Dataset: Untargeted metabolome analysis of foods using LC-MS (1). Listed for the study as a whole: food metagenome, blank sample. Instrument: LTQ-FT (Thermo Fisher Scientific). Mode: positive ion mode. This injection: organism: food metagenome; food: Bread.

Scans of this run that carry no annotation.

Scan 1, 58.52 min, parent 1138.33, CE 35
516.4153 7, 1009.0942 71, 1012.9640 6, 1033.3568 100, 1034.0962 9, 1046.0281 17, 1054.4757 35, 1055.1772 24, 1056.0443 5, 1061.5725 92, 1083.5425 26, 1085.5215 8, 1090.0399 88, 1107.0626 18, 1111.8459 52, 1116.5793 10, 1123.4634 11, 1124.1979 8

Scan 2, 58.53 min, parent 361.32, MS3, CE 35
175.1004 1, 194.0751 2, 203.1634 1, 211.1515 2, 227.1739 4, 229.2205 2, 245.2209 6, 247.1298 3, 255.0113 5, 272.3245 3, 273.1497 12, 290.2475 37, 326.3286 2, 333.4642 1, 343.3495 11, 344.2993 100

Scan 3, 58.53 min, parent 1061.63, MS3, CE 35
528.0890 30, 540.1234 5, 599.1431 8, 893.9655 35, 996.2683 41, 1009.0515 100, 1033.4668 78

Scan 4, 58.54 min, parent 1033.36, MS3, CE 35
271.1672 25, 435.7359 19, 775.5244 28, 781.4970 7, 812.9211 80, 893.9902 87, 951.7123 70, 955.0623 12, 974.0139 10, 976.0923 44, 980.8770 67, 1004.9023 81, 1008.8337 100, 1009.5024 85, 1013.4790 10, 1022.8188 86

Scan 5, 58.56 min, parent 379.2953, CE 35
290.2039 2, 344.4232 3, 361.3018 100, 362.3341 4

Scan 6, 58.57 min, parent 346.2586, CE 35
173.0334 11, 178.1768 8, 207.1229 4, 213.1621 9, 223.2524 5, 269.3313 5, 275.2362 28, 279.0994 4, 285.7259 4, 293.1531 38, 297.1088 32, 303.0880 7, 309.9052 12, 310.9662 100, 315.0595 17, 328.1800 77, 329.2241 20, 337.1204 4

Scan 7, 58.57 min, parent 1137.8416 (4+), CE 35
1009.1652 22, 1033.3455 23, 1061.9022 19, 1089.9109 25, 1307.2668 40, 1345.2367 71, 1414.6720 17, 1415.3634 46, 1877.6385 37, 1893.2268 39, 1949.0110 47, 1952.6573 49, 1963.9791 16, 1966.4911 61, 1975.5363 91, 1991.0909 100, 1998.5758 50, 1999.7531 41

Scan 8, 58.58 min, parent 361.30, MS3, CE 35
151.0480 1, 185.1779 2, 194.1945 1, 227.1083 2, 229.3330 1, 245.2868 7, 247.1283 2, 255.3003 2, 272.4741 3, 273.1836 11, 290.1475 28, 302.3827 1, 326.4131 3, 343.4969 11, 344.3291 100

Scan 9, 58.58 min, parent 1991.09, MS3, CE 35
1805.2981 37, 1869.3179 19, 1880.5774 21, 1887.1084 8, 1895.2529 42, 1919.3914 9, 1922.9243 7, 1923.8062 8, 1940.8699 33, 1953.6536 10, 1956.5010 12, 1965.1211 52, 1969.8867 61, 1971.0635 100, 1974.9470 22, 1981.8406 7, 1986.6316 44, 1987.5627 14

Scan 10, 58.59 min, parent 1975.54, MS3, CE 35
1793.6643 4, 1797.6748 11, 1830.1392 15, 1854.1689 26, 1862.6489 8, 1897.7522 4, 1913.0784 14, 1915.7639 4, 1917.3120 100, 1928.6064 5, 1930.6311 6, 1941.6265 5, 1942.6384 4, 1957.1208 5, 1962.1526 18, 1965.7627 12, 1967.6201 7, 1968.5586 6

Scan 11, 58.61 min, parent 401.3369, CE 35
365.4154 11, 383.3359 100, 384.0230 1

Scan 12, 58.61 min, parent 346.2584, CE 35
122.9140 9, 137.0583 6, 151.1005 7, 172.9782 33, 177.1135 6, 211.1589 6, 269.1411 11, 275.3443 15, 277.0592 9, 279.0208 6, 283.1537 7, 293.1478 41, 297.0664 12, 310.8121 100, 315.1096 24, 327.3762 11, 328.2455 82, 329.1873 21

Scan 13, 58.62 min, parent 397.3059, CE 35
361.4287 16, 362.3057 1, 379.2861 100, 380.4082 2

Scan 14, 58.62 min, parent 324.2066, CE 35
212.0770 2, 268.1728 100

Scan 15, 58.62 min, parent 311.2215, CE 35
164.9643 2, 171.0829 3, 177.0471 3, 180.9563 2, 207.2371 2, 215.2075 3, 237.1348 2, 239.0162 3, 249.2905 2, 253.2316 3, 257.0637 5, 265.1981 6, 275.1293 24, 283.2128 4, 284.1610 3, 293.1675 100, 294.2376 6, 302.0120 4

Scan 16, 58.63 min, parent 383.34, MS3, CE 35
336.3963 14, 348.3220 2, 365.3225 100, 366.3660 2

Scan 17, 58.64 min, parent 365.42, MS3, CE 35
149.1226 2, 154.2616 1, 160.7699 3, 167.7548 2, 262.4968 4, 263.1445 1, 293.2120 4, 318.3885 3, 330.4470 4, 336.4093 100, 347.2704 3, 348.5009 8

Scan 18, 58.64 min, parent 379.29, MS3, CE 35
217.1511 2, 247.1821 2, 249.2293 1, 257.3659 1, 272.1908 1, 292.2142 2, 314.1790 1, 332.3195 9, 344.4026 3, 350.1987 6, 361.3816 100, 362.3675 9

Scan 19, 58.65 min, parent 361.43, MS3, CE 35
168.2057 2, 172.1758 2, 216.2545 1, 220.2361 2, 229.3879 1, 247.1859 5, 257.1445 2, 276.5754 3, 314.7532 3, 317.3176 2, 332.3376 100, 333.4248 4, 343.4589 7, 344.4668 5

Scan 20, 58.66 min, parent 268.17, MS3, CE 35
184.0232 1, 212.0523 100, 252.1953 7

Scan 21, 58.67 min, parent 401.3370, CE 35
365.3065 10, 383.3537 100

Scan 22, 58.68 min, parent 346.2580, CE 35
115.0474 6, 121.0273 20, 148.8458 29, 154.9886 18, 172.8893 100, 212.9505 14, 221.1294 9, 223.0190 5, 246.8887 9, 293.2723 22, 296.9114 28, 300.7690 6, 302.7066 11, 310.2687 80, 311.1401 81, 315.2955 9, 328.7018 12

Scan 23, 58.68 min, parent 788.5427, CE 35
351.2444 2, 411.3340 2, 417.1202 2, 500.4648 2, 545.8658 8, 603.5350 13, 604.5908 100, 605.8994 2, 771.0262 8

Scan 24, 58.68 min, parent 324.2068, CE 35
212.1479 2, 268.1361 100, 306.1140 1

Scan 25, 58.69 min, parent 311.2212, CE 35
189.1790 1, 192.9297 1, 226.1956 2, 252.9156 3, 265.2114 4, 269.0343 2, 275.2556 20, 281.3274 1, 283.2506 5, 293.1746 100, 294.2960 1

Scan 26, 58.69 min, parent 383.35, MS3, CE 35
178.8111 1, 336.4102 8, 349.8489 1, 351.0908 1, 365.3000 100, 365.9427 1

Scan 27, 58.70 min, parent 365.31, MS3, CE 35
226.2496 7, 318.2592 5, 320.3587 24, 336.3080 100

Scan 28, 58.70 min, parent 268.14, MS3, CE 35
134.2421 3, 143.0247 1, 184.1820 3, 196.1099 3, 212.0773 100, 252.1810 11

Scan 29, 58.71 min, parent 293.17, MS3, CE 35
108.9661 9, 120.5574 13, 125.2679 7, 148.8880 3, 169.2874 3, 171.0108 19, 187.0104 3, 198.9910 3, 205.0237 6, 218.9714 4, 233.1317 7, 234.9207 9, 237.1742 4, 237.9013 3, 248.8846 8, 257.2236 14, 264.1250 4, 275.1123 100

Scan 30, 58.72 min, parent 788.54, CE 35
339.4962 3, 420.6269 9, 491.0114 7, 603.6109 100, 606.2391 2

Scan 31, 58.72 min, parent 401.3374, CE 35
365.3845 7, 366.5021 1, 383.3519 100

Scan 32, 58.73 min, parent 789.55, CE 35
378.8512 29, 444.7239 5, 456.1639 10, 525.3810 8, 528.3135 16, 604.6700 100

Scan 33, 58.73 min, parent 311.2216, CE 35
181.1290 2, 197.1804 2, 220.9775 1, 223.0938 6, 227.0276 3, 229.2563 2, 237.1425 1, 239.2351 1, 255.0826 1, 257.0758 3, 263.0860 2, 265.2752 1, 275.2559 26, 290.2056 4, 293.1469 100, 294.1921 6, 301.7613 2, 302.7787 4

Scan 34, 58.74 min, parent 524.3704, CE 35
183.8768 11, 275.1189 1, 339.3176 2, 346.1888 2, 352.2013 1, 362.2457 1, 434.0866 1, 464.4352 3, 480.5449 4, 486.9581 1, 488.5748 2, 490.4432 1, 506.4255 100, 507.4811 3

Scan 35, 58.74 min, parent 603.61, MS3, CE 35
263.1920 100, 265.5342 18, 315.5645 33, 529.5327 29

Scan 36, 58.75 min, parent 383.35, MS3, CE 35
305.0106 1, 336.1846 4, 365.3176 100, 366.0953 2

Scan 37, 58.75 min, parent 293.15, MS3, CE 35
96.9219 2, 136.8604 3, 148.8762 4, 151.0164 5, 159.7920 2, 177.0989 5, 185.0319 4, 203.4414 3, 211.2212 2, 217.0422 3, 223.2896 2, 229.1390 3, 233.1832 3, 239.1699 3, 248.9067 2, 257.2323 19, 265.2549 4, 275.3160 100

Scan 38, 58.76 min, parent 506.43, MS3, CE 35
365.5146 6, 447.4133 100

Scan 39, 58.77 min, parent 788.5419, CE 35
337.3543 4, 420.1283 11, 435.2329 7, 463.4974 6, 603.4998 100, 757.9444 5

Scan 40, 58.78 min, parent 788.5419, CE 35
407.7292 6, 463.8118 2, 516.5845 14, 539.1574 2, 564.0707 6, 587.6194 3, 601.0828 3, 603.6745 22, 604.6804 100, 608.9049 6, 674.4280 10, 724.0450 7, 751.4808 3, 753.8708 12, 761.3652 21, 762.1050 3, 771.3256 9, 777.8820 16

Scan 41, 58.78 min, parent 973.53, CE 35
471.2039 19, 506.9221 7, 536.7097 17, 601.5586 3, 697.7089 23, 741.7847 9, 765.4736 9, 889.8489 4, 929.7184 9, 934.8014 100, 935.7546 7, 948.6808 12, 951.8816 16, 953.2312 26

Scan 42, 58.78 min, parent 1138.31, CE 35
785.4517 5, 966.5217 5, 1007.0837 7, 1009.2411 53, 1012.9517 5, 1033.5820 57, 1054.6536 66, 1061.6528 73, 1062.4153 7, 1083.2937 23, 1089.8943 100, 1090.9978 5, 1100.8779 6, 1107.0913 14, 1111.6726 45, 1112.4280 4, 1113.3651 5, 1126.5510 8

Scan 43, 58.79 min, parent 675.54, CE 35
301.7967 13, 361.9183 21, 478.5026 33, 536.3981 100, 557.2875 37, 603.2260 70, 621.2281 14, 656.9362 58, 666.2292 76, 668.2989 51

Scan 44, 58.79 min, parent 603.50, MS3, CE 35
263.1490 25, 265.5298 100, 267.0288 49, 511.7715 74

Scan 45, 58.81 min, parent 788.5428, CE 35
463.1701 3, 599.2756 7, 603.5797 100, 604.3016 2, 624.1880 1, 679.7143 6, 734.1240 4, 752.4938 1

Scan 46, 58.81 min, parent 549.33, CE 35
367.5620 24, 531.7040 100

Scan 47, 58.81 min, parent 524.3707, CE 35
153.9174 1, 184.0356 8, 506.4641 100, 507.2249 4, 516.0041 2

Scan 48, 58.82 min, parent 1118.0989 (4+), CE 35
1819.7527 34, 1865.4362 60, 1876.6965 28, 1890.4264 58, 1932.5323 29, 1933.1829 18, 1937.0725 16, 1942.7784 33, 1944.3718 64, 1959.4436 15, 1962.5209 16, 1972.2532 31, 1974.8673 29, 1984.1760 34, 1986.5642 68, 1988.8138 16, 1990.1565 27, 1998.7877 100

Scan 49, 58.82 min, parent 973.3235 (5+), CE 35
952.6558 18, 1059.0048 15, 1087.7815 48, 1140.3795 26, 1824.0692 20, 1937.6409 69, 1939.5118 34, 1941.1707 39, 1946.0026 21, 1956.5515 48, 1965.7098 17, 1967.6609 38, 1981.3621 52, 1983.8373 27, 1989.5157 100, 1990.9128 88, 1992.7843 20, 1998.4890 73

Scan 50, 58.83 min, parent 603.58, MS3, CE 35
221.1696 18, 235.0503 26, 265.5704 100, 511.7894 13, 516.0226 17, 529.7254 44, 592.4651 91

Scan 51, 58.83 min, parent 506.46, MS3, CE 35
447.3761 100

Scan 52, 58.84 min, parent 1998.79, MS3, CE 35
1865.8804 25, 1868.8616 80, 1892.8477 16, 1929.3723 29, 1941.8206 29, 1947.9636 34, 1959.2664 23, 1967.9373 85, 1980.8406 44, 1982.1743 100, 1982.8469 51, 1986.5334 19, 1988.8054 17, 1990.4324 37, 1991.9280 90, 1992.6006 15, 1994.7764 21, 1995.9099 61

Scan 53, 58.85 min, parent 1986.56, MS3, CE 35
1844.4229 10, 1866.2061 10, 1872.1667 9, 1874.8982 10, 1894.0750 29, 1903.9802 16, 1917.4333 8, 1931.4900 44, 1932.7759 19, 1936.4802 28, 1941.0239 5, 1945.7185 8, 1947.5400 57, 1956.1580 9, 1958.7004 22, 1971.5544 7, 1974.7366 17, 1984.3376 100

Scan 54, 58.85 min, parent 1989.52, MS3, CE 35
1800.4299 9, 1826.3655 16, 1844.0408 31, 1852.2292 9, 1865.4744 14, 1879.0842 12, 1898.9849 4, 1910.4585 14, 1917.1414 100, 1930.9666 5, 1947.2031 10, 1956.1172 7, 1958.1865 10, 1961.4202 26, 1968.9441 4, 1981.2424 70, 1983.2209 5, 1984.4246 5

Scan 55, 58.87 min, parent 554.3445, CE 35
184.0161 17, 213.0484 1, 294.7399 1, 508.0440 1, 518.2874 6, 536.3766 100, 537.0300 1

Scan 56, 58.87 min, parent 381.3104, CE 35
223.1849 2, 249.2205 2, 265.2706 3, 275.0739 1, 292.2783 8, 320.9090 1, 346.3664 20, 363.2984 100, 364.3435 39

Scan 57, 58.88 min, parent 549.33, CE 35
312.9589 31, 369.4508 11, 395.6700 12, 460.5222 45, 475.3461 9, 501.4091 5, 513.0724 21, 517.4321 15, 531.1430 100, 540.4876 76

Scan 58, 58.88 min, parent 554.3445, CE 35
184.0005 13, 252.8593 1, 258.1753 2, 268.9454 2, 279.1607 1, 400.1866 2, 460.0618 2, 469.1996 2, 487.7580 3, 491.0445 1, 493.7885 1, 494.9899 1, 513.3753 2, 536.4716 100, 537.5298 69

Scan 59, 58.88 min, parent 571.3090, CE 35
258.9568 3, 327.1320 2, 365.6512 2, 399.4462 2, 400.4782 2, 409.3475 73, 410.4587 13, 481.2198 2, 483.3740 100, 484.3906 18, 488.5742 2, 513.0555 13, 514.3635 2, 522.5750 2, 551.9370 2, 552.5601 2, 553.5762 7, 554.5402 9

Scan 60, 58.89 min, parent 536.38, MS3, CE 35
156.9819 22, 173.0945 31, 181.0704 10, 279.1723 49, 353.1922 72, 372.7468 7, 374.3826 12, 420.3735 19, 464.4100 11, 500.4114 6, 518.6154 100

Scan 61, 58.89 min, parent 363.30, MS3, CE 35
149.9944 1, 164.2481 1, 225.0535 1, 227.2300 2, 228.9889 6, 247.1926 7, 249.6253 6, 257.3297 2, 265.4207 5, 274.2258 2, 289.0489 1, 292.2189 68, 316.1394 2, 328.4062 2, 333.3610 5, 334.5092 1, 345.3448 72, 346.4380 100

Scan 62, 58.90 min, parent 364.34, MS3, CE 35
119.1500 3, 121.0747 2, 135.1866 2, 151.9622 4, 163.2134 1, 167.8909 3, 170.0114 4, 194.3583 2, 195.8773 5, 212.2090 5, 229.3514 3, 247.0059 2, 257.4777 1, 265.1060 21, 294.2865 5, 345.2671 4, 346.2992 100, 347.4153 2

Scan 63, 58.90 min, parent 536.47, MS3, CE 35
181.0736 18, 185.1959 12, 191.2534 14, 194.9500 14, 209.3130 17, 243.2681 17, 247.1206 42, 253.4838 26, 267.2953 23, 279.1842 100, 334.9507 14, 353.0488 22, 354.5675 19, 419.5270 18, 459.2457 43, 460.4818 13, 518.6249 11, 519.6025 55

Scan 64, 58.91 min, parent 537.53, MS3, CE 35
200.0578 12, 237.0475 98, 261.4678 11, 267.9732 100, 375.3660 41, 411.6010 19, 519.3331 58

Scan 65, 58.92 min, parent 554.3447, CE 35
184.0509 12, 353.3312 1, 437.2014 1, 536.4398 100

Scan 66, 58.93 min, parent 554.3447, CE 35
184.0706 18, 184.9864 1, 258.1273 1, 536.4212 100, 537.3743 40

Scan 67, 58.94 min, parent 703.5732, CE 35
584.4554 51, 610.3166 43, 615.4916 9, 626.9871 31, 667.9764 17, 668.5770 57, 685.5375 21, 686.2696 100, 687.4726 24, 692.9642 21

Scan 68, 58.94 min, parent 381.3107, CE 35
223.0972 2, 277.1699 1, 292.2861 4, 345.3837 6, 346.4059 17, 363.3128 100, 364.3589 36

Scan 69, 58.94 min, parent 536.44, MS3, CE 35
166.0282 27, 173.0378 24, 194.9128 22, 199.0388 17, 205.3451 37, 253.1852 22, 253.7871 37, 261.3504 100, 279.2351 95, 281.1406 27, 323.3282 29, 335.3062 19, 353.3994 73, 375.4596 32, 406.3363 23, 459.5272 19, 482.1272 58, 518.4966 64

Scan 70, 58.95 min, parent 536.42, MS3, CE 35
164.8824 10, 181.1882 45, 183.0434 18, 222.1723 7, 233.0480 18, 240.2124 5, 243.3079 22, 245.4577 12, 258.2523 25, 279.3532 100, 317.3730 9, 323.3268 14, 335.3885 29, 353.3138 92, 406.9250 6, 460.4847 18, 518.2002 46

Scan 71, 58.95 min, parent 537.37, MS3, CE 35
160.0181 19, 227.1624 23, 261.3738 78, 280.2458 100, 354.3359 78, 407.4863 38, 419.5044 66, 421.5409 74, 519.4987 62

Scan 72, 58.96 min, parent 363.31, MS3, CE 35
164.0731 2, 177.9299 2, 196.2260 2, 229.3242 2, 247.1898 3, 249.1964 4, 257.2406 2, 264.5355 2, 265.3831 2, 275.2693 6, 292.3132 73, 316.2235 2, 317.5822 1, 328.3240 5, 335.4582 3, 345.2925 73, 346.3174 100, 347.0198 2

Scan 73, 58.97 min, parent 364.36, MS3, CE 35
152.0849 5, 152.9848 2, 178.0811 4, 181.1215 2, 187.0587 2, 196.1268 3, 219.0276 3, 229.3987 4, 247.1176 4, 264.6198 4, 265.2498 9, 275.2529 3, 276.4572 2, 292.3224 2, 294.1101 4, 322.1138 3, 346.3748 100, 347.4060 2

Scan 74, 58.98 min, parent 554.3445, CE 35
184.1100 15, 536.4413 100
